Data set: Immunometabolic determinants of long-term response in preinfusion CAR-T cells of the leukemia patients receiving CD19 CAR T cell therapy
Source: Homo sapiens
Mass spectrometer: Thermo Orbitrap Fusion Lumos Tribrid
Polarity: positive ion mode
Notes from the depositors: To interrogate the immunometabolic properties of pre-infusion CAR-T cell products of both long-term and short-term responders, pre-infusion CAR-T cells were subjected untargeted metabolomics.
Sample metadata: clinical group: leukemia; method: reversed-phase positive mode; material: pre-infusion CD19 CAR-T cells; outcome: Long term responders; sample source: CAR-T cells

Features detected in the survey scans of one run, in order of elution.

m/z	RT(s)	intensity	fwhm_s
423.3836	642	1.8e5	6
134.0712	644	8.5e5	10
120.0556	644	7.0e5	5
121.0635	644	6.1e5	4
135.0791	644	5.9e5	3
147.0665	644	4.1e5	6
159.0664	644	4.0e5	6
160.0743	644	3.0e5	6
174.0900	644	2.0e5	14
123.0792	645	1.6e6	8
162.0900	645	2.9e5	5
950.6346	645	2.8e5	3
694.5207	645	1.2e6	3
130.1589	645	9.0e5	3
966.6293	645	6.1e5	2
853.2492	645	3.1e5	3
111.0915	646	9.6e5	3
341.3051	646	4.9e5	4
139.0740	647	3.9e5	3
217.1196	648	1.5e6	2
137.0821	648	1.2e6	15
130.1589	649	8.8e5	13
340.3574	649	2.0e5	7
138.1024	651	1.1e6	8
638.3373	651	6.1e5	4
643.2927	651	4.4e5	3
446.1211	651	2.3e5	4
124.0918	651	2.0e5	3
371.1013	651	1.1e6	3
355.0700	651	1.1e6	5
694.3998	651	5.2e5	4
445.1202	651	4.5e5	6
429.0889	651	3.4e5	6
223.0637	651	3.2e5	4
679.3638	651	3.2e5	3
248.0589	651	3.0e5	6
565.2482	651	1.8e5	3
366.3730	652	2.5e5	6
114.0912	653	4.6e5	32
950.6350	654	1.2e6	2
915.7616	654	5.0e5	6
927.2682	654	4.2e5	11
955.5900	654	6.9e5	2
124.0922	654	2.4e5	3
395.2769	655	7.3e5	2
355.2843	655	2.6e5	3
112.0868	656	1.3e6	8
341.3051	656	1.0e6	3
359.3157	656	6.0e5	3
178.2841	656	4.8e5	2
486.4523	656	2.4e5	3
924.2696	657	1.1e6	12
723.5420	657	6.1e5	7
747.5936	657	3.2e5	3
928.2671	657	2.8e5	5
916.7649	657	2.3e5	10
484.4367	657	1.8e5	3
724.0434	659	5.5e5	8
682.4871	660	2.5e5	6
128.1181	660	1.0e6	2
130.1589	660	1.0e6	2
144.9822	660	9.4e5	62
138.1024	660	7.5e5	9
115.1229	660	6.3e5	51
284.2948	660	4.9e5	5
146.9804	660	4.5e5	59
124.0523	660	3.7e5	7
123.0804	662	3.5e5	4
784.5840	662	1.6e6	3
607.3914	662	1.6e6	6
706.4961	662	1.4e6	8
734.5695	662	1.4e6	2
130.1589	662	1.1e6	33
178.2837	662	8.4e5	2
780.5522	662	7.8e5	2
577.5190	662	7.6e5	3
793.5281	662	7.6e5	3
1210.8112	662	7.5e5	3
708.5101	662	7.3e5	6
850.2509	662	7.0e5	8
848.7700	662	6.9e5	3
834.6000	662	5.7e5	2
806.5685	662	5.4e5	3
854.4061	662	5.4e5	5
881.7555	662	5.3e5	4
814.6320	662	5.0e5	3
895.7343	662	4.6e5	3
815.6997	662	4.6e5	3
756.5530	662	4.2e5	2
999.2895	662	4.0e5	4
943.7923	662	3.9e5	3
897.7485	662	3.7e5	4
746.6063	662	3.7e5	3
551.3287	662	3.7e5	8
1074.3047	662	3.7e5	4
781.3888	662	3.5e5	3
917.7765	662	3.5e5	3
928.4247	662	3.3e5	6
747.5228	662	3.2e5	6
1073.3072	662	3.0e5	4
910.8057	662	2.9e5	5
941.7774	662	2.9e5	2
720.5118	662	2.7e5	6
1147.3261	662	2.7e5	3
804.5514	662	2.6e5	3
832.5840	662	2.5e5	6
718.5742	662	2.5e5	4
730.5375	662	2.4e5	3
830.5683	662	2.3e5	3
813.6844	662	2.3e5	3
142.1590	662	2.2e5	61
855.7402	662	2.2e5	3
1215.7647	662	2.1e5	3
495.2660	662	2.1e5	8
1221.3444	662	1.9e5	20
1149.0712	662	1.8e5	6
1154.0270	662	1.8e5	8
1076.3041	662	1.8e5	8
248.0589	662	1.7e5	3
869.7191	662	1.7e5	15
921.7515	662	1.7e5	9
200.2009	662	1.7e5	8
923.7653	662	1.7e5	20
138.1024	665	1.1e6	6
192.1244	665	9.6e5	10
203.1039	665	5.1e5	24
169.1083	665	3.4e5	6
144.0767	665	2.5e5	3
113.0708	665	1.6e6	4
483.4053	666	3.4e5	2
284.2404	666	2.8e5	2
486.4523	666	2.8e5	3
178.2846	666	2.5e5	3
934.6397	667	1.3e6	3
879.7406	667	4.5e5	5
939.5954	667	2.4e5	2
882.7594	667	2.4e5	6
336.3263	668	9.9e5	3
124.0524	668	4.3e5	29
319.2997	668	1.8e5	4
548.4267	668	1.8e5	7
111.0916	670	1.4e6	6
391.2845	671	1.5e6	4
149.0234	671	7.2e5	4
352.3395	672	2.8e5	4
160.0743	672	2.8e5	5
124.0907	672	2.3e5	6
135.0790	673	4.1e5	5
753.0641	673	3.8e5	6
125.0839	673	2.5e5	2
124.0921	673	2.2e5	5
183.0877	673	3.5e5	27
473.3179	673	2.7e5	3
752.5623	674	3.3e5	9
209.1032	675	3.2e5	47
1001.2864	676	2.4e5	21
214.2529	676	2.1e5	20
282.1461	676	1.8e5	5
165.9828	676	1.8e5	3
111.0916	676	1.5e6	4
137.0821	676	1.4e6	15
134.0712	676	1.1e6	3
152.0819	676	7.0e5	3
135.0790	676	6.4e5	3
120.0556	676	6.3e5	3
216.1243	676	5.3e5	5
160.0743	676	3.6e5	3
132.0555	676	1.9e5	18
284.2404	676	1.7e5	7
138.1025	677	1.7e6	8
179.0928	677	1.6e6	3
150.1026	677	1.3e6	4
177.1135	677	1.2e6	5
190.1088	677	1.2e6	22
148.0869	677	1.1e6	3
200.0931	677	1.1e6	3
188.0931	677	9.8e5	5
167.0926	677	9.2e5	6
138.0661	677	9.1e5	4
189.1135	677	9.1e5	3
204.1242	677	8.0e5	16
109.0760	677	7.6e5	5
165.0770	677	7.0e5	6
173.0821	677	6.3e5	4
166.0974	677	6.2e5	6
214.1087	677	6.2e5	4
162.1025	677	5.8e5	4
229.1197	677	5.7e5	13
121.0635	677	5.7e5	6
139.0740	677	5.5e5	2
107.0603	677	5.5e5	5
135.0664	677	5.5e5	26
108.0555	677	5.2e5	3
147.0666	677	5.0e5	3
187.0979	677	5.0e5	3
164.1181	677	4.8e5	4
154.0975	677	4.7e5	13
181.1085	677	4.6e5	24
243.1354	677	4.5e5	13
179.1292	677	4.3e5	6
